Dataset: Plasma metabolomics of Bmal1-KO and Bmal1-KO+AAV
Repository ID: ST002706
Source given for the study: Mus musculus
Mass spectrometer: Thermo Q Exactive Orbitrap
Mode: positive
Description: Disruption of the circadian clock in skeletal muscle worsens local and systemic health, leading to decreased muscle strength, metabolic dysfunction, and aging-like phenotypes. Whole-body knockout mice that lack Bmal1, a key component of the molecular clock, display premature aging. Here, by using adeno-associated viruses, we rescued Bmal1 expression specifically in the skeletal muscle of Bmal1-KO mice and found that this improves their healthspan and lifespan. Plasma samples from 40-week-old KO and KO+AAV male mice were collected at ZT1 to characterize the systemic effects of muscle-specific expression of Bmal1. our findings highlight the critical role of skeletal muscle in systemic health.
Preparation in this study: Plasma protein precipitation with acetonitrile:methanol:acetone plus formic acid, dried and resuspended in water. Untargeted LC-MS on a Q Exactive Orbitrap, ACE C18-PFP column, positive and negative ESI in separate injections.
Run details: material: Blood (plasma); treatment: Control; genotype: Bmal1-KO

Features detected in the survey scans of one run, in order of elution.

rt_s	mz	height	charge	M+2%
215	102.013	1.1e5	-	-
215	143.959	2.9e5	-	-
216	140.961	1.3e5	-	-
216	190.106	1.2e5	-	-
216	141.063	1.2e5	-	-
216	153.064	1.1e5	-	-
216	141.127	1.3e5	-	-
216	145.954	1.3e5	-	-
216	169.122	1.9e5	-	-
216	224.128	1.1e5	-	-
217	182.012	3.6e5	-	-
217	186.956	3.2e5	-	-
217	129.055	2.1e5	-	-
217	141.071	1.5e5	-	-
217	169.047	1.1e5	-	-
217	171.148	2.1e5	-	-
217	160.107	1.9e5	-	-
217	106.992	2.4e5	-	-
218	129.020	1.4e5	-	-
219	156.042	8.7e5	-	-
219	257.146	2.8e5	1	-
219	275.109	1.2e5	-	-
220	129.054	1.4e5	-	-
223	160.096	3.4e5	-	-
224	146.081	1.2e5	-	-
226	131.070	1.6e5	-	-
229	113.024	1.6e5	-	-
232	282.119	7.5e5	1	-
238	169.047	3.6e5	-	-
240	204.134	7.2e5	1	-
243	221.092	2.1e5	1	-
243	129.055	3.7e5	1	-
246	144.065	6.1e5	1	-
247	129.054	1.5e5	-	-
249	214.141	1.2e5	-	-
250	192.159	3.6e5	-	-
250	83.022	2.9e5	-	-
252	204.134	4.7e5	1	-
259	95.086	1.1e5	-	-
263	141.052	5.7e5	1	-
265	126.066	2.6e5	-	-
265	262.037	1.5e5	-	-
272	143.997	3.6e5	-	-
275	76.040	4.6e5	-	-
275	128.071	1.6e5	-	-
277	151.096	2.6e5	1	-
277	196.154	3.1e5	-	-
278	173.078	1.0e6	1	-
279	240.035	1.2e5	-	-
280	121.101	1.2e5	-	-
281	125.002	2.1e5	-	-
286	139.982	3.4e5	-	-
286	163.536	1.1e5	-	-
287	113.035	1.1e6	-	-
287	81.034	1.4e5	-	-
288	251.063	7.3e5	1	-
288	144.065	3.0e5	1	-
288	117.055	5.0e5	1	-
288	99.044	3.5e5	-	-
288	257.146	1.9e5	-	-
290	226.104	6.5e5	1	-
290	167.031	1.1e5	-	-
291	204.198	1.2e5	-	-
291	204.042	1.1e5	-	-
292	429.220	2.6e5	-	-
292	206.127	5.0e5	-	-
293	85.029	3.5e5	-	-
293	343.183	1.7e5	-	-
294	84.081	8.5e5	1	-
294	128.951	3.8e5	-	-
295	235.169	1.6e5	-	-
295	200.972	2.0e5	-	-
295	118.942	1.1e5	-	-
297	163.940	1.1e5	-	-
298	135.945	3.2e5	-	-
300	163.965	1.2e5	-	-
302	115.039	4.4e5	1	-
302	154.086	2.0e5	1	-
302	155.031	1.9e5	-	-
303	87.044	6.0e5	-	-
305	153.955	1.3e5	-	-
305	105.003	2.6e5	-	-
306	193.068	1.4e5	2	-
309	157.974	1.2e5	-	-
310	176.972	3.9e5	-	-
310	148.977	6.9e5	-	-
317	175.047	7.9e5	-	-
317	161.969	3.1e5	-	-
317	141.052	1.8e5	-	-
318	141.071	1.1e5	-	-
321	97.008	2.1e5	-	-
321	116.966	1.4e5	-	-
323	84.960	3.9e5	-	-
336	191.021	3.8e5	1	8
337	154.050	3.7e5	-	-
337	154.069	3.3e5	-	-
341	141.052	1.6e5	-	-
341	153.055	1.2e5	-	-
343	184.985	3.5e5	-	-
344	112.051	1.6e5	-	-
